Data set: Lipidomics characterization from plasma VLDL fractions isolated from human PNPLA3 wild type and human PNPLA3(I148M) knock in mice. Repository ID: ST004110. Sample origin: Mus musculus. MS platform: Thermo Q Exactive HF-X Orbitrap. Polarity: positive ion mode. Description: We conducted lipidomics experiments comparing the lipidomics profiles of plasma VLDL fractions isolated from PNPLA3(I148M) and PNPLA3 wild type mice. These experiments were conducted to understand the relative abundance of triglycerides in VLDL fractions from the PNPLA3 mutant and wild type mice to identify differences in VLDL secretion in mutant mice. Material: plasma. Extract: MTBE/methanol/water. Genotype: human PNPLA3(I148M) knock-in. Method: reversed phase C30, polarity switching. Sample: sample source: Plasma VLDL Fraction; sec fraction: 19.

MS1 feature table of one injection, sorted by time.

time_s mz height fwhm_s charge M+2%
1544 226.050 1.4e5 34 - -
1544 261.146 1.1e5 20 - -
1547 227.090 4.4e5 21 - -
1547 351.128 2.9e5 24 - -
1547 337.210 1.2e5 14 - -
1548 218.071 4.6e5 19 - -
1548 296.971 2.7e5 27 - -
1548 247.050 2.0e5 27 - -
1548 376.164 1.4e5 16 - -
1548 209.043 1.2e5 25 - -
1548 225.055 9.6e4 30 - -
1548 245.054 4.9e5 30 - -
1548 224.068 1.1e5 53 - -
1549 316.002 2.0e5 27 - -
1550 323.931 1.4e5 35 - -
1555 239.161 1.2e5 39 - -
1557 225.066 2.2e5 47 - -
1566 228.008 2.6e5 4 - -
1582 417.176 1.9e5 51 - -
1584 371.170 1.2e5 49 - -
1650 379.014 3.6e5 4 - -
1650 228.008 2.9e5 5 - -
1650 261.066 2.7e5 4 - -
1650 214.130 2.1e5 4 - -
1650 201.008 1.7e5 4 - -
1650 223.988 1.6e5 4 - -
1650 256.087 1.6e5 4 - -
1650 244.140 1.4e5 4 - -
1650 243.020 1.2e5 4 - -
1650 333.188 1.1e5 6 - -
1651 352.321 2.7e5 4 - -
1651 226.130 2.0e5 4 - -
1651 298.274 1.3e5 6 - -
1651 266.223 1.2e5 4 - -
1651 354.337 1.1e5 4 - -
1651 496.421 1.1e5 4 - -
1651 336.326 1.0e5 4 - -
1651 415.304 1.0e5 9 - -
